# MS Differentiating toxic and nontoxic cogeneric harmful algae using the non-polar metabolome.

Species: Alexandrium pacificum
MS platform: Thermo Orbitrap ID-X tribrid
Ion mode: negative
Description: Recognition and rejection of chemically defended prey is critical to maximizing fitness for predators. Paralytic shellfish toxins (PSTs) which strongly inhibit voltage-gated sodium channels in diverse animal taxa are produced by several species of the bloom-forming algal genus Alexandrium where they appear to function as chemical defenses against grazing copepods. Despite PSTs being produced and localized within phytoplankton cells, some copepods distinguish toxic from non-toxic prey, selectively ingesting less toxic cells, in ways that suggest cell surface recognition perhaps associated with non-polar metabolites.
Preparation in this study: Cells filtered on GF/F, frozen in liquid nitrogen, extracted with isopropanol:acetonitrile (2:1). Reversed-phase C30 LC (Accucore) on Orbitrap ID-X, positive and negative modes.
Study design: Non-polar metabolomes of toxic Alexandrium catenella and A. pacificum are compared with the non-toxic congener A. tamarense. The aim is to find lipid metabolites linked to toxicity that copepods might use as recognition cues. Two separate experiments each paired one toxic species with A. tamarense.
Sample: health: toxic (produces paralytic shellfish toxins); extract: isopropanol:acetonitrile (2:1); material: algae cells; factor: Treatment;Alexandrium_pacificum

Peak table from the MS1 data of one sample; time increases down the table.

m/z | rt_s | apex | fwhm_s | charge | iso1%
541.267 | 54 | 5.4e5 | 13 | - | -
367.176 | 54 | 5.3e5 | 10 | - | -
347.171 | 54 | 5.3e5 | 8 | - | -
617.317 | 54 | 5.3e5 | 10 | - | -
467.229 | 54 | 5.3e5 | 10 | - | -
275.114 | 54 | 5.1e5 | 5 | - | -
381.192 | 54 | 5.0e5 | 8 | - | -
437.218 | 54 | 4.8e5 | 6 | - | -
229.108 | 54 | 4.7e5 | 8 | - | -
613.286 | 54 | 4.6e5 | 10 | - | -
227.093 | 54 | 4.5e5 | 7 | - | -
597.291 | 54 | 4.5e5 | 9 | - | -
323.186 | 54 | 4.4e5 | 10 | - | -
455.193 | 54 | 4.3e5 | 4 | - | -
547.277 | 54 | 4.1e5 | 10 | - | -
643.296 | 54 | 3.9e5 | 10 | - | -
267.124 | 54 | 3.9e5 | 9 | - | -
409.223 | 54 | 3.7e5 | 17 | - | -
629.281 | 54 | 3.7e5 | 6 | - | -
555.244 | 54 | 3.6e5 | 5 | - | -
323.150 | 54 | 3.6e5 | 9 | - | -
537.249 | 54 | 3.5e5 | 12 | - | -
615.265 | 54 | 3.3e5 | 6 | - | -
245.140 | 54 | 3.3e5 | 4 | - | -
312.190 | 54 | 3.2e5 | 9 | - | -
518.270 | 54 | 2.9e5 | 6 | - | -
215.129 | 54 | 1.1e6 | 7 | - | -
397.187 | 54 | 1.0e6 | 9 | - | -
441.213 | 54 | 1.0e6 | 9 | - | -
501.271 | 54 | 9.9e5 | 13 | - | -
487.256 | 54 | 9.6e5 | 13 | - | -
653.427 | 54 | 9.5e5 | 6 | 1 | 31
427.198 | 54 | 8.9e5 | 9 | - | -
559.275 | 54 | 8.3e5 | 13 | - | -
489.235 | 54 | 8.0e5 | 9 | - | -
571.275 | 54 | 7.8e5 | 12 | - | -
411.203 | 54 | 7.6e5 | 11 | - | -
493.222 | 54 | 6.8e5 | 8 | - | -
399.166 | 54 | 6.5e5 | 3 | - | -
311.150 | 54 | 6.4e5 | 9 | - | -
499.219 | 54 | 5.5e5 | 9 | - | -
449.150 | 54 | 5.2e5 | 7 | - | -
288.937 | 54 | 5.1e5 | 11 | - | -
517.230 | 54 | 5.1e5 | 9 | - | -
573.255 | 54 | 4.9e5 | 8 | - | -
389.218 | 54 | 4.7e5 | 9 | - | -
449.232 | 54 | 4.7e5 | 12 | - | -
361.186 | 54 | 4.7e5 | 7 | - | -
465.227 | 54 | 4.7e5 | 10 | - | -
575.307 | 54 | 4.6e5 | 9 | - | -
643.333 | 54 | 4.3e5 | 10 | - | -
405.213 | 54 | 4.2e5 | 8 | - | -
317.197 | 54 | 4.2e5 | 9 | - | -
659.328 | 54 | 4.0e5 | 5 | - | -
561.247 | 54 | 3.9e5 | 7 | - | -
419.229 | 54 | 3.8e5 | 9 | - | -
611.307 | 54 | 3.5e5 | 12 | - | -
583.275 | 54 | 3.4e5 | 9 | - | -
533.253 | 54 | 3.4e5 | 9 | - | -
453.227 | 54 | 3.0e5 | 4 | - | -
431.184 | 54 | 2.8e5 | 7 | - | -
545.262 | 55 | 7.7e5 | 10 | - | -
489.271 | 55 | 6.3e5 | 11 | - | -
497.240 | 55 | 5.9e5 | 12 | - | -
519.238 | 55 | 5.3e5 | 8 | - | -
489.227 | 55 | 5.2e5 | 9 | - | -
477.227 | 55 | 5.1e5 | 11 | - | -
559.312 | 55 | 5.1e5 | 14 | - | -
491.242 | 55 | 5.0e5 | 12 | - | -
326.205 | 55 | 4.7e5 | 9 | - | -
601.323 | 55 | 4.6e5 | 14 | - | -
547.233 | 55 | 4.3e5 | 6 | - | -
569.260 | 55 | 4.2e5 | 11 | - | -
519.282 | 55 | 4.2e5 | 7 | - | -
239.129 | 55 | 4.1e5 | 8 | - | -
587.343 | 55 | 4.0e5 | 8 | - | -
379.189 | 55 | 4.0e5 | 9 | - | -
403.234 | 55 | 4.0e5 | 10 | - | -
529.230 | 55 | 3.9e5 | 6 | - | -
671.365 | 55 | 3.3e5 | 8 | - | -
493.245 | 55 | 3.0e5 | 9 | - | -
242.176 | 55 | 2.9e5 | 3 | - | -
383.207 | 55 | 1.1e6 | 11 | - | -
455.229 | 55 | 9.6e5 | 11 | - | -
503.251 | 55 | 8.5e5 | 12 | - | -
573.291 | 55 | 7.3e5 | 13 | - | -
273.171 | 55 | 5.8e5 | 7 | - | -
259.156 | 55 | 5.7e5 | 8 | - | -
601.286 | 55 | 5.5e5 | 9 | - | -
575.270 | 55 | 5.1e5 | 12 | - | -
453.213 | 55 | 4.9e5 | 7 | - | -
631.333 | 55 | 4.2e5 | 14 | - | -
641.354 | 55 | 3.9e5 | 20 | - | -
445.245 | 56 | 1.1e6 | 10 | - | -
517.267 | 56 | 9.8e5 | 10 | - | -
469.245 | 56 | 9.2e5 | 13 | - | -
543.282 | 56 | 8.6e5 | 13 | - | -
499.256 | 56 | 8.5e5 | 14 | - | -
557.296 | 56 | 8.4e5 | 14 | - | -
359.207 | 56 | 8.0e5 | 11 | - | -
499.292 | 56 | 7.9e5 | 24 | - | -
367.212 | 56 | 7.5e5 | 15 | - | -
353.197 | 56 | 7.2e5 | 13 | - | -
585.291 | 56 | 6.7e5 | 12 | - | -
525.272 | 56 | 5.3e5 | 13 | - | -
447.216 | 56 | 4.5e5 | 9 | - | -
627.302 | 56 | 4.3e5 | 12 | - | -
503.287 | 56 | 4.3e5 | 13 | - | -
395.208 | 56 | 4.1e5 | 10 | - | -
603.302 | 56 | 4.0e5 | 13 | - | -
253.145 | 56 | 3.8e5 | 9 | - | -
685.344 | 56 | 3.7e5 | 10 | - | -
687.360 | 56 | 3.5e5 | 13 | - | -
386.226 | 56 | 3.4e5 | 9 | - | -
417.250 | 56 | 3.4e5 | 8 | - | -
671.328 | 56 | 3.1e5 | 7 | - | -
655.335 | 56 | 3.0e5 | 10 | - | -
398.227 | 56 | 2.2e5 | 12 | - | -
174.956 | 56 | 8.1e5 | 23 | - | -
425.218 | 56 | 7.7e5 | 12 | - | -
453.250 | 56 | 7.1e5 | 17 | - | -
329.197 | 56 | 7.0e5 | 13 | - | -
459.260 | 56 | 6.8e5 | 12 | - | -
527.287 | 56 | 6.6e5 | 17 | - | -
221.082 | 56 | 6.3e5 | 6 | - | -
527.251 | 56 | 6.1e5 | 12 | - | -
613.322 | 56 | 4.6e5 | 17 | - | -
437.255 | 56 | 4.6e5 | 15 | - | -
615.338 | 56 | 4.3e5 | 19 | - | -
472.264 | 56 | 3.5e5 | 13 | - | -
309.171 | 56 | 3.4e5 | 9 | - | -
533.298 | 56 | 2.6e5 | 5 | - | -
374.226 | 56 | 2.5e5 | 9 | - | -
309.135 | 57 | 7.5e5 | 8 | - | -
483.261 | 57 | 7.3e5 | 15 | - | -
287.187 | 57 | 5.7e5 | 10 | - | -
495.261 | 57 | 4.1e5 | 14 | - | -
363.194 | 57 | 3.9e5 | 9 | - | -
627.338 | 57 | 3.8e5 | 14 | - | -
447.260 | 57 | 3.1e5 | 7 | - | -
685.380 | 57 | 3.0e5 | 12 | - | -
435.206 | 57 | 2.8e5 | 10 | - | -
572.279 | 57 | 2.0e5 | 3 | - | -
397.223 | 58 | 1.1e6 | 13 | - | -
439.234 | 58 | 7.0e5 | 14 | - | -
387.185 | 58 | 4.9e5 | 6 | - | -
597.328 | 58 | 4.3e5 | 14 | - | -
431.265 | 58 | 3.6e5 | 15 | - | -
535.269 | 58 | 2.5e5 | 6 | - | -
551.286 | 58 | 2.1e5 | 3 | - | -
381.228 | 58 | 7.4e5 | 16 | - | -
571.312 | 58 | 6.6e5 | 17 | - | -
395.244 | 58 | 6.1e5 | 18 | - | -
269.122 | 58 | 4.4e5 | 6 | - | -
249.153 | 58 | 3.2e5 | 4 | - | -
741.407 | 58 | 2.1e5 | 5 | - | -
411.239 | 59 | 1.1e6 | 17 | 1 | 33
373.223 | 59 | 1.1e6 | 13 | - | -
640.331 | 59 | 7.9e5 | 10 | - | -
473.276 | 59 | 7.1e5 | 17 | - | -
555.280 | 59 | 6.2e5 | 12 | - | -
387.239 | 59 | 6.2e5 | 14 | - | -
525.308 | 59 | 5.3e5 | 25 | - | -
573.328 | 59 | 4.3e5 | 15 | - | -
553.303 | 59 | 4.1e5 | 15 | - | -
419.221 | 59 | 3.8e5 | 7 | - | -
423.239 | 59 | 3.7e5 | 16 | - | -
475.247 | 59 | 3.3e5 | 11 | - | -
603.338 | 59 | 3.0e5 | 10 | - | -
669.385 | 59 | 2.9e5 | 16 | - | -
477.263 | 59 | 2.8e5 | 13 | - | -
365.197 | 59 | 2.8e5 | 7 | - | -
697.380 | 59 | 2.5e5 | 16 | - | -
591.302 | 59 | 2.5e5 | 3 | - | -
475.292 | 59 | 2.3e5 | 7 | - | -
403.270 | 59 | 2.1e5 | 4 | - | -
446.248 | 59 | 1.8e5 | 3 | - | -
519.274 | 59 | 1.7e5 | 8 | - | -
425.255 | 59 | 1.0e6 | 18 | - | -
515.287 | 59 | 8.1e5 | 15 | - | -
529.303 | 59 | 7.3e5 | 17 | - | -
513.308 | 59 | 7.3e5 | 29 | 1 | 35
497.276 | 59 | 6.9e5 | 16 | - | -
487.292 | 59 | 6.6e5 | 18 | - | -
541.303 | 59 | 6.2e5 | 21 | - | -
213.150 | 59 | 5.9e5 | 8 | - | -
467.266 | 59 | 5.9e5 | 16 | - | -
583.312 | 59 | 5.0e5 | 13 | - | -
481.281 | 59 | 4.6e5 | 21 | - | -
356.216 | 59 | 4.5e5 | 10 | - | -
414.258 | 59 | 4.4e5 | 15 | - | -
359.244 | 59 | 4.4e5 | 12 | - | -
673.344 | 59 | 3.1e5 | 10 | - | -
595.312 | 59 | 3.0e5 | 10 | - | -
517.303 | 59 | 2.9e5 | 8 | - | -
629.354 | 59 | 2.9e5 | 15 | - | -
451.234 | 59 | 2.6e5 | 10 | - | -
500.295 | 59 | 2.4e5 | 6 | - | -
539.251 | 59 | 2.1e5 | 4 | - | -
512.259 | 59 | 1.7e5 | 3 | - | -
455.266 | 60 | 1.1e6 | 18 | 1 | 39
485.276 | 60 | 1.1e6 | 14 | - | -
371.244 | 60 | 1.0e6 | 18 | 1 | 25
281.176 | 60 | 9.6e5 | 9 | - | -
401.254 | 60 | 6.4e5 | 18 | - | -
569.296 | 60 | 5.0e5 | 17 | - | -
481.245 | 60 | 4.4e5 | 9 | - | -
539.287 | 60 | 4.4e5 | 17 | - | -
337.202 | 60 | 4.0e5 | 8 | - | -
643.370 | 60 | 3.5e5 | 16 | - | -
267.161 | 60 | 3.4e5 | 8 | - | -
595.348 | 60 | 3.1e5 | 20 | - | -
505.258 | 60 | 2.6e5 | 9 | - | -
407.244 | 60 | 2.3e5 | 8 | - | -
421.236 | 60 | 2.3e5 | 11 | - | -
659.328 | 60 | 2.0e5 | 10 | - | -
561.327 | 60 | 2.0e5 | 6 | - | -
544.322 | 60 | 1.9e5 | 16 | - | -
1127.723 | 60 | 1.9e5 | 2 | - | -
331.140 | 60 | 1.7e5 | 3 | - | -
1093.762 | 60 | 3.6e5 | 4 | 1 | 72
589.322 | 60 | 2.4e5 | 7 | - | -
528.291 | 60 | 2.2e5 | 11 | - | -
511.292 | 61 | 6.5e5 | 22 | - | -
359.126 | 61 | 2.8e5 | 3 | - | -
581.333 | 61 | 2.7e5 | 24 | - | -
379.212 | 61 | 1.8e5 | 9 | - | -
391.179 | 61 | 8.6e5 | 11 | - | -
543.319 | 61 | 6.0e5 | 22 | - | -
270.180 | 61 | 4.1e5 | 8 | - | -
655.370 | 61 | 3.2e5 | 15 | - | -
227.165 | 61 | 3.2e5 | 11 | - | -
244.164 | 61 | 3.0e5 | 5 | - | -
542.306 | 61 | 2.1e5 | 15 | - | -
584.315 | 61 | 2.0e5 | 6 | - | -
488.295 | 61 | 2.0e5 | 11 | - | -
1101.708 | 61 | 1.9e5 | 9 | - | -
282.180 | 61 | 1.8e5 | 4 | - | -
199.805 | 62 | 7.8e5 | 3 | - | -
286.211 | 62 | 4.4e5 | 10 | - | -
345.228 | 62 | 3.8e5 | 12 | - | -
159.975 | 62 | 3.5e5 | 20 | - | -
433.237 | 62 | 2.8e5 | 13 | - | -
1116.709 | 62 | 2.4e5 | 9 | - | -
549.285 | 62 | 2.0e5 | 6 | - | -
559.348 | 62 | 1.8e5 | 16 | - | -
617.354 | 62 | 1.7e5 | 10 | - | -
1009.705 | 63 | 3.3e5 | 4 | 1 | 59
437.201 | 63 | 3.0e5 | 7 | - | -
426.258 | 63 | 2.7e5 | 10 | - | -
287.223 | 63 | 2.2e5 | 8 | - | -
615.375 | 63 | 2.1e5 | 30 | - | -
573.364 | 63 | 1.7e5 | 6 | - | -
1079.747 | 63 | 1.5e5 | 6 | - | -
351.217 | 63 | 2.8e5 | 14 | - | -
473.313 | 63 | 2.5e5 | 25 | - | -
527.324 | 64 | 6.5e5 | 33 | - | -
683.429 | 64 | 6.2e5 | 11 | 1 | 52
501.308 | 64 | 4.7e5 | 17 | - | -
611.343 | 64 | 3.0e5 | 28 | - | -
445.281 | 64 | 2.9e5 | 12 | - | -
699.396 | 64 | 2.0e5 | 13 | - | -
463.247 | 64 | 1.7e5 | 3 | - | -
713.412 | 64 | 1.7e5 | 18 | - | -
711.396 | 64 | 1.6e5 | 11 | - | -
681.385 | 64 | 1.5e5 | 17 | - | -
403.270 | 64 | 1.4e5 | 7 | - | -
427.270 | 64 | 1.0e6 | 25 | 1 | 33
471.297 | 64 | 8.6e5 | 29 | - | -
453.286 | 64 | 8.0e5 | 28 | - | -
645.310 | 64 | 5.0e5 | 6 | - | -
557.333 | 64 | 4.7e5 | 25 | - | -
613.359 | 64 | 3.3e5 | 29 | - | -
653.354 | 64 | 2.3e5 | 7 | - | -
316.221 | 64 | 2.0e5 | 6 | - | -
556.320 | 64 | 1.6e5 | 16 | - | -
457.281 | 65 | 8.7e5 | 22 | 1 | 30
483.297 | 65 | 7.0e5 | 35 | - | -
409.260 | 65 | 6.0e5 | 22 | 1 | 29
642.290 | 65 | 5.3e5 | 6 | - | -
1166.654 | 65 | 5.2e5 | 5 | - | -
569.333 | 65 | 5.1e5 | 26 | - | -
585.328 | 65 | 4.7e5 | 24 | - | -
539.324 | 65 | 4.5e5 | 20 | 1 | 44
571.348 | 65 | 4.2e5 | 41 | - | -
495.297 | 65 | 3.9e5 | 23 | 1 | 43
442.290 | 65 | 3.1e5 | 31 | - | -
627.375 | 65 | 3.1e5 | 41 | - | -
283.138 | 65 | 2.9e5 | 8 | - | -
523.329 | 65 | 2.6e5 | 51 | - | -
647.306 | 65 | 2.2e5 | 4 | - | -
609.328 | 65 | 2.1e5 | 14 | - | -
500.296 | 65 | 1.9e5 | 6 | - | -
631.370 | 65 | 1.8e5 | 9 | - | -
599.253 | 65 | 1.7e5 | 14 | - | -
642.357 | 65 | 1.5e5 | 6 | - | -
459.297 | 65 | 3.2e5 | 20 | - | -
537.308 | 65 | 2.4e5 | 15 | - | -
156.981 | 65 | 1.8e5 | 15 | - | -
551.287 | 65 | 1.7e5 | 5 | - | -
403.226 | 65 | 1.7e5 | 10 | - | -
601.268 | 65 | 1.6e5 | 14 | - | -
1114.712 | 66 | 7.3e5 | 13 | 1 | 29
295.192 | 66 | 6.4e5 | 10 | - | -
555.317 | 66 | 5.7e5 | 22 | - | -
515.324 | 66 | 4.4e5 | 22 | - | -
652.319 | 66 | 3.1e5 | 9 | - | -
451.271 | 66 | 2.8e5 | 23 | - | -
601.359 | 66 | 2.6e5 | 27 | - | -
512.296 | 66 | 2.3e5 | 10 | - | -
383.117 | 66 | 1.7e5 | 4 | - | -
461.268 | 66 | 1.6e5 | 7 | - | -
584.352 | 66 | 1.6e5 | 24 | - | -
402.258 | 66 | 1.4e5 | 15 | - | -
315.218 | 66 | 9.2e5 | 11 | - | -
199.805 | 66 | 6.7e5 | 3 | - | -
293.176 | 66 | 4.9e5 | 9 | - | -
599.343 | 66 | 4.2e5 | 21 | - | -
493.318 | 66 | 3.8e5 | 12 | 1 | 40
398.263 | 66 | 3.5e5 | 28 | - | -
373.259 | 66 | 3.3e5 | 12 | - | -
625.359 | 66 | 2.9e5 | 15 | - | -
639.375 | 66 | 2.7e5 | 28 | - | -
253.181 | 66 | 2.0e5 | 9 | - | -
570.336 | 66 | 1.7e5 | 18 | - | -
565.338 | 66 | 1.7e5 | 39 | - | -
420.251 | 66 | 1.6e5 | 6 | - | -
695.401 | 66 | 1.5e5 | 8 | - | -
741.407 | 66 | 1.4e5 | 6 | - | -
1067.702 | 67 | 4.9e5 | 11 | 1 | 63
429.286 | 67 | 4.0e5 | 30 | - | -
412.279 | 67 | 3.1e5 | 17 | - | -
1115.705 | 67 | 2.8e5 | 10 | - | -
472.300 | 67 | 2.6e5 | 26 | - | -
528.327 | 67 | 2.1e5 | 22 | - | -
766.297 | 67 | 1.6e5 | 4 | - | -
441.159 | 67 | 1.5e5 | 8 | - | -
474.280 | 67 | 1.5e5 | 4 | - | -
755.422 | 67 | 1.4e5 | 8 | - | -
1167.656 | 67 | 1.4e5 | 6 | - | -
1113.708 | 67 | 1.0e6 | 22 | - | -
439.270 | 67 | 9.5e5 | 20 | - | -
298.211 | 67 | 4.6e5 | 17 | - | -
354.236 | 67 | 4.2e5 | 13 | - | -
553.340 | 67 | 3.7e5 | 49 | - | -
365.233 | 67 | 3.5e5 | 17 | - | -
557.242 | 67 | 1.7e5 | 9 | - | -
239.129 | 67 | 1.6e5 | 9 | - | -
503.323 | 67 | 1.5e5 | 4 | - | -
417.286 | 67 | 1.4e5 | 9 | - | -
583.348 | 68 | 3.8e5 | 43 | - | -
512.961 | 68 | 2.0e5 | 7 | - | -
377.210 | 68 | 1.9e5 | 11 | - | -
309.153 | 69 | 2.6e5 | 10 | - | -
411.275 | 69 | 9.0e5 | 40 | - | -
497.313 | 69 | 7.2e5 | 40 | - | -
454.290 | 69 | 2.6e5 | 18 | - | -
551.324 | 69 | 2.3e5 | 21 | - | -
687.396 | 69 | 2.1e5 | 10 | - | -
572.352 | 69 | 1.8e5 | 23 | - | -
530.343 | 69 | 1.7e5 | 15 | - | -
491.279 | 69 | 1.6e5 | 13 | - | -
423.275 | 70 | 5.2e5 | 27 | - | -
482.285 | 70 | 1.5e5 | 4 | - | -
725.412 | 70 | 1.4e5 | 17 | - | -
437.222 | 70 | 1.4e5 | 7 | - | -
309.207 | 70 | 3.8e5 | 25 | - | -
241.181 | 70 | 2.2e5 | 8 | - | -
345.183 | 70 | 1.4e5 | 7 | - | -
541.339 | 71 | 4.2e5 | 49 | - | -
431.184 | 71 | 2.8e5 | 9 | - | -
1127.724 | 71 | 2.4e5 | 12 | 1 | 82
677.281 | 71 | 2.1e5 | 9 | - | -
573.364 | 71 | 1.7e5 | 40 | - | -
1123.650 | 71 | 1.5e5 | 4 | - | -
585.273 | 71 | 1.4e5 | 28 | - | -
687.310 | 72 | 2.1e5 | 10 | - | -
410.263 | 72 | 1.4e5 | 8 | - | -
1103.679 | 72 | 1.4e5 | 7 | - | -
509.313 | 73 | 3.4e5 | 34 | - | -
379.249 | 73 | 2.3e5 | 20 | - | -
171.834 | 73 | 1.6e5 | 16 | - | -
425.291 | 74 | 1.1e6 | 49 | 1 | 30
717.334 | 74 | 9.8e5 | 9 | 1 | 42
1101.708 | 74 | 2.2e5 | 5 | - | -
671.401 | 74 | 1.7e5 | 50 | - | -
427.232 | 74 | 1.7e5 | 8 | - | -
384.124 | 74 | 1.5e5 | 9 | - | -
600.347 | 75 | 1.4e5 | 7 | - | -
255.197 | 75 | 1.1e6 | 9 | 1 | 21
709.321 | 76 | 2.5e5 | 7 | - | -
468.305 | 76 | 2.0e5 | 22 | - | -
263.129 | 76 | 1.8e5 | 8 | - | -
199.805 | 76 | 1.1e6 | 2 | - | -
413.291 | 76 | 8.1e5 | 34 | 1 | 30
172.832 | 76 | 5.8e5 | 24 | - | -
356.252 | 76 | 5.2e5 | 19 | - | -
437.291 | 76 | 4.3e5 | 24 | - | -
502.339 | 76 | 1.9e5 | 7 | - | -
554.341 | 76 | 1.4e5 | 40 | - | -
